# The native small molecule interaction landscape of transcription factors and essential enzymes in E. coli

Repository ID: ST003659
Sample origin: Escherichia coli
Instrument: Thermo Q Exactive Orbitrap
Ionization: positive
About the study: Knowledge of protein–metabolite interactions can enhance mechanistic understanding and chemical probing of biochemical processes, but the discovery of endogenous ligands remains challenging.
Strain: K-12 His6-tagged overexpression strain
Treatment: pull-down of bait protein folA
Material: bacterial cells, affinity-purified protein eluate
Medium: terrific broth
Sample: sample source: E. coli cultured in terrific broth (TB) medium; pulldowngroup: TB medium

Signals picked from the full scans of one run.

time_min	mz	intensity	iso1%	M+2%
7.89	516.316	2.5e5	-	-
7.93	836.599	3.4e5	-	-
8.01	1070.751	2.9e5	-	-
8.03	1042.723	3.2e5	64	-
8.05	690.506	5.7e5	61	-
8.05	982.701	4.4e5	-	-
8.05	998.695	3.5e5	53	-
8.05	1026.727	3.1e5	-	-
8.07	938.675	6.1e5	58	-
8.07	954.670	3.6e5	72	-
8.09	850.623	7.5e5	36	-
8.09	894.649	6.9e5	56	-
8.09	910.643	5.4e5	75	-
8.11	642.398	5.8e5	-	-
8.11	866.618	4.8e5	-	-
8.13	118.157	9.0e5	-	-
8.13	806.596	6.6e5	51	-
8.13	762.570	5.2e5	-	-
8.13	823.593	2.6e5	-	-
8.15	734.532	1.1e6	41	-
8.15	750.526	4.6e5	-	-
8.15	718.541	3.3e5	48	-
8.21	242.284	5.3e7	16	2
8.21	794.552	5.0e5	-	-
8.23	235.237	5.5e8	13	1
8.23	502.395	1.2e6	-	-
8.23	219.242	1.1e6	-	-
8.23	778.558	1.0e6	48	17
8.23	1391.282	6.4e5	-	-
8.23	1391.380	3.6e5	-	-
8.23	142.158	3.4e5	-	-
8.25	240.227	1.4e6	-	-
8.25	118.088	8.6e5	-	-
8.25	612.503	6.4e5	54	-
8.25	822.584	6.3e5	-	-
8.25	656.529	5.3e5	-	-
8.25	547.413	5.2e5	-	-
8.25	533.397	4.0e5	-	-
8.25	896.627	3.0e5	-	-
8.27	568.477	7.0e5	-	-
8.27	606.341	5.5e5	-	-
8.27	584.472	5.3e5	-	-
8.27	924.658	3.6e5	-	-
8.27	838.579	3.3e5	77	-
8.29	500.370	1.1e6	-	-
8.29	836.607	1.1e6	47	-
8.29	880.633	7.1e5	42	-
8.29	235.332	5.4e5	-	-
8.31	704.529	2.7e6	43	13
8.31	748.555	2.3e6	42	10
8.31	792.581	1.8e6	51	-
8.31	720.523	1.4e6	29	-
8.31	676.498	1.0e6	50	-
8.31	764.547	9.1e5	48	-
8.31	808.575	8.4e5	42	-
8.31	852.602	4.9e5	-	-
8.31	298.346	4.0e5	-	-
8.33	660.503	2.1e6	49	12
8.33	1002.657	1.4e6	-	-
8.33	958.631	1.3e6	-	-
8.33	616.477	1.1e6	40	-
8.33	1091.716	8.7e5	-	-
8.33	632.472	8.3e5	42	-
8.33	810.562	7.5e5	65	-
8.33	915.611	5.8e5	-	-
8.33	588.446	3.5e5	-	-
8.33	1267.821	3.1e5	-	-
8.33	1383.916	3.1e5	-	-
8.35	942.640	4.8e6	55	-
8.35	898.614	3.8e6	45	16
8.35	987.669	3.0e6	-	-
8.35	854.588	2.1e6	50	-
8.35	1048.692	4.8e5	-	-
8.35	1058.681	2.9e5	-	-
8.37	998.665	1.3e6	60	-
8.37	954.639	1.3e6	73	-
8.37	1412.912	1.2e6	70	32
8.37	1042.692	1.2e6	66	-
8.37	1086.718	1.1e6	56	-
8.37	910.613	1.0e6	52	-
8.37	1130.744	8.0e5	68	-
8.37	1456.938	7.2e5	95	39
8.37	1174.771	6.2e5	-	-
8.37	866.586	5.4e5	41	-
8.37	1219.798	3.1e5	-	-
8.39	1308.865	1.3e7	80	34
8.39	1352.891	8.1e6	86	31
8.39	1236.807	5.8e6	73	28
8.39	1396.917	4.9e6	82	-
8.39	1280.833	4.2e6	72	34
8.39	780.551	3.8e6	51	19
8.39	1440.943	2.9e6	76	36
8.39	1324.860	2.7e6	69	39
8.39	1368.886	1.8e6	83	39
8.39	1484.969	1.3e6	99	57
8.39	1117.797	1.1e6	-	-
8.39	925.698	9.3e5	-	-
8.39	1161.822	8.0e5	-	-
8.39	796.546	7.6e5	66	-
8.39	941.692	6.5e5	-	-
